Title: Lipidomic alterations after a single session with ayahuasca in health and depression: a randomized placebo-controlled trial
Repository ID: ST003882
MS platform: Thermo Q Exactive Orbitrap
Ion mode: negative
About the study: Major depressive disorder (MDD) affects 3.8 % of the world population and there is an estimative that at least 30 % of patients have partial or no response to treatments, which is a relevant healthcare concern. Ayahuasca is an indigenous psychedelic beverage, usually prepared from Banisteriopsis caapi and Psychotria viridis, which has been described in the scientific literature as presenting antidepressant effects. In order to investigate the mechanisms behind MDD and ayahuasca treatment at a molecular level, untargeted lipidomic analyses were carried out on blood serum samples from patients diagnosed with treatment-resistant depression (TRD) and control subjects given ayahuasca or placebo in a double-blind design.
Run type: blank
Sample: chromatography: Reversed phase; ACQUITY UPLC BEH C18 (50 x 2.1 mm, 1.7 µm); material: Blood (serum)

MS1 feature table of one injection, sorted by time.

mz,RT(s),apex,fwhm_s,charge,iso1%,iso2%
271.2281,83,6.8e4,29,-,-,-
140.9714,84,1.9e5,7,-,-,-
144.0277,84,1.9e5,7,-,-,-
117.0194,84,1.1e5,28,-,-,-
473.2180,85,1.3e5,4,-,-,-
191.0562,86,7.6e4,20,-,-,-
149.0607,86,6.9e4,10,-,-,-
271.1188,88,7.0e4,47,-,-,-
225.1132,88,6.6e4,10,-,-,-
141.0282,88,6.3e4,35,-,-,-
376.9439,89,7.5e4,68,-,-,-
318.0367,91,6.3e4,12,-,-,-
146.9185,91,8.2e4,19,-,-,-
169.1234,91,6.7e4,19,-,-,-
141.0610,92,1.9e5,7,-,-,-
172.9500,92,9.1e4,19,-,-,-
448.1736,93,2.3e5,5,1,19,-
421.1551,93,1.2e5,4,-,-,-
445.1991,93,1.1e5,4,-,-,-
432.8329,93,6.9e4,13,-,-,-
144.0277,95,1.8e5,9,-,-,-
412.8242,95,7.0e4,21,-,-,-
197.0819,95,6.7e4,22,-,-,-
146.9598,96,2.0e5,18,-,-,-
165.0193,96,1.2e5,18,-,-,-
147.0132,96,8.5e4,12,-,-,-
245.1029,96,7.6e4,17,-,-,-
187.0612,96,7.4e4,101,-,-,-
276.9685,96,6.6e4,13,-,-,-
456.8427,96,6.3e4,20,-,-,-
355.0105,96,8.5e4,40,-,-,-
183.0662,96,6.5e4,18,-,-,-
169.0170,97,7.0e4,46,-,-,-
141.0114,98,4.0e5,29,-,-,-
172.9500,98,9.7e4,55,-,-,-
146.9188,98,8.2e4,7,-,-,-
267.2330,98,7.2e4,9,-,-,-
146.9599,99,1.8e5,8,-,-,-
345.1554,99,6.3e4,21,-,-,-
299.1499,99,6.8e4,41,-,-,-
130.9573,99,6.6e4,19,-,-,-
375.1660,99,6.4e4,32,-,-,-
468.3077,101,8.4e4,5,-,-,-
573.8049,101,6.5e4,42,-,-,-
147.9465,102,6.9e4,65,-,-,-
271.2282,102,6.6e4,12,-,-,-
146.9195,102,6.1e4,4,-,-,-
227.1289,102,8.9e4,42,-,-,-
155.0082,102,8.4e4,27,-,-,-
153.0921,102,6.2e4,9,-,-,-
125.9002,103,1.7e5,11,-,-,-
397.9307,103,7.7e4,68,-,-,-
394.9026,103,6.7e4,27,-,-,-
306.0265,104,7.3e4,68,-,-,-
392.8508,104,6.9e4,13,-,-,-
193.0869,104,6.5e4,10,-,-,-
470.8279,104,1.1e5,26,-,-,-
408.8793,104,7.7e4,9,-,-,-
290.8835,104,7.6e4,63,-,-,-
285.2072,104,7.0e4,53,-,-,-
513.8379,104,6.4e4,7,-,-,-
144.0277,105,1.9e5,11,-,-,-
136.9359,105,8.7e4,78,-,-,-
214.9685,105,8.0e4,44,-,-,-
167.0713,105,7.3e4,41,-,-,-
508.8125,106,1.8e5,23,-,-,-
373.1866,106,7.3e4,76,-,-,-
249.1496,106,6.9e4,40,-,-,-
125.9002,107,1.2e5,5,-,-,-
270.9261,107,8.1e4,24,-,-,-
357.9744,107,6.3e4,9,-,-,-
146.9600,107,1.8e5,15,-,-,-
229.1080,107,6.5e4,12,-,-,-
238.9939,108,8.9e4,52,-,-,-
257.1031,108,7.3e4,66,-,-,-
175.9542,108,6.6e4,12,-,-,-
183.0662,109,7.4e4,6,-,-,-
261.1343,109,6.7e4,18,-,-,-
576.8303,109,6.1e4,10,-,-,-
144.0278,110,1.8e5,36,-,-,-
313.8986,110,6.8e4,50,-,-,-
475.8538,111,7.5e4,12,-,-,-
146.9738,113,7.9e4,49,-,-,-
271.2279,113,6.8e4,20,-,-,-
374.9487,114,6.9e4,46,-,-,-
410.1623,114,6.5e4,14,-,-,-
141.0628,115,1.5e5,6,-,-,-
310.9564,115,1.1e5,53,-,-,-
412.9046,115,7.1e4,23,-,-,-
174.9469,115,6.7e4,13,-,-,-
140.9722,115,1.9e5,12,-,-,-
146.9190,115,8.7e4,9,-,-,-
230.9346,115,7.4e4,85,-,-,-
243.1600,115,6.6e4,33,-,-,-
340.2032,116,7.5e4,27,-,-,-
197.1183,116,7.1e4,42,-,-,-
253.1444,116,6.7e4,18,-,-,-
318.0366,117,7.9e4,19,-,-,-
141.0613,118,2.3e5,5,-,-,-
147.0131,118,9.3e4,48,-,-,-
141.0281,118,8.0e4,18,-,-,-
293.8911,119,4.0e5,110,-,-,-
146.9600,119,1.9e5,18,-,-,-
125.9001,119,1.5e5,13,-,-,-
494.8279,119,1.3e5,36,-,-,-
537.3466,119,1.2e5,11,-,-,-
141.0114,120,3.6e5,13,-,-,-
339.2903,120,7.3e4,4,-,-,-
136.8631,120,6.4e4,26,-,-,-
299.1498,121,7.0e4,22,-,-,-
516.8095,121,6.9e4,24,-,-,-
234.9288,121,1.3e5,96,-,-,-
313.1653,121,7.2e4,40,-,-,-
169.9360,122,7.8e4,91,-,-,-
294.8882,123,2.7e5,104,-,-,-
300.0805,123,8.4e4,25,-,-,-
340.2031,123,7.2e4,38,-,-,-
147.0143,124,7.5e4,15,-,-,-
197.0203,124,7.3e4,33,-,-,-
141.0629,125,1.5e5,16,-,-,-
146.9610,125,1.3e5,8,-,-,-
303.1449,125,7.5e4,42,-,-,-
418.9671,125,7.3e4,28,-,-,-
512.8384,126,1.8e5,54,-,-,-
452.2936,126,7.3e4,30,-,-,-
182.9886,127,9.8e4,67,-,-,-
175.0975,127,9.5e4,38,-,-,-
432.8327,127,7.4e4,32,-,-,-
127.0765,128,8.9e4,175,-,-,-
154.9950,128,8.5e4,15,-,-,-
178.0146,128,7.0e4,18,-,-,-
415.2335,128,6.2e4,16,-,-,-
169.0507,128,6.2e4,5,-,-,-
141.0114,129,3.5e5,11,-,-,-
140.9733,130,1.6e5,8,-,-,-
116.9345,130,7.6e4,32,-,-,-
137.0608,130,6.5e4,5,-,-,-
412.8245,130,8.1e4,27,-,-,-
394.9028,131,7.7e4,24,-,-,-
360.8789,131,7.4e4,71,-,-,-
329.1605,131,6.4e4,30,-,-,-
334.9383,132,6.9e4,9,-,-,-
313.1653,132,6.4e4,18,-,-,-
628.7459,132,8.7e4,33,-,-,-
537.3466,132,7.7e4,44,-,-,-
352.8571,133,9.1e4,62,-,-,-
199.0527,133,6.6e4,15,-,-,-
126.9872,133,6.4e4,13,-,-,-
350.8500,134,8.0e4,52,-,-,-
172.9518,134,7.0e4,7,-,-,-
146.9720,135,1.9e5,38,-,-,-
140.9717,136,1.8e5,22,-,-,-
125.9002,136,1.6e5,20,-,-,-
146.9741,136,7.1e4,8,-,-,-
410.1621,136,6.9e4,19,-,-,-
196.9022,136,6.9e4,4,-,-,-
213.1133,136,6.6e4,13,-,-,-
130.0954,137,6.4e4,14,-,-,-
146.9599,138,1.8e5,19,-,-,-
134.8948,138,7.2e4,24,-,-,-
136.0166,138,6.6e4,24,-,-,-
520.8435,138,6.9e4,4,-,-,-
271.2279,138,6.3e4,7,-,-,-
572.8053,139,1.7e5,71,-,-,-
291.0076,139,7.4e4,24,-,-,-
225.1131,139,6.1e4,13,-,-,-
430.8355,140,2.4e5,73,-,-,-
371.8681,141,3.0e5,85,-,-,-
259.1188,141,8.1e4,37,-,-,-
412.9046,141,6.6e4,13,-,-,-
351.2207,141,6.4e4,6,-,-,-
141.0115,141,3.7e5,17,-,-,-
273.8833,141,1.0e5,20,-,-,-
397.9308,141,6.4e4,16,-,-,-
513.8380,141,6.2e4,13,-,-,-
137.0356,141,6.2e4,11,-,-,-
448.8461,143,1.4e5,49,-,-,-
149.0607,143,7.9e4,89,-,-,-
573.8051,143,6.6e4,13,-,-,-
372.8650,144,2.2e5,76,-,-,-
125.9001,144,1.3e5,5,-,-,-
431.8351,144,9.2e4,58,-,-,-
146.9599,144,2.0e5,13,-,-,-
195.9059,144,1.1e5,124,-,-,-
230.0281,144,9.9e4,26,-,-,-
392.8508,144,6.9e4,46,-,-,-
358.9457,145,9.0e4,17,-,-,-
509.8122,145,8.2e4,49,-,-,-
275.9712,145,7.7e4,107,-,-,-
162.9399,146,6.5e4,15,-,-,-
331.1399,147,9.5e4,13,-,-,-
146.9194,147,7.7e4,9,-,-,-
267.2330,147,6.8e4,41,-,-,-
248.0799,148,1.5e5,7,-,-,-
412.8244,148,8.0e4,13,-,-,-
136.9359,148,7.4e4,53,-,-,-
442.8665,149,1.9e5,120,1,26,-
125.8999,149,1.3e5,7,-,-,-
113.0245,149,8.7e4,64,-,-,-
178.0146,149,6.6e4,12,-,-,-
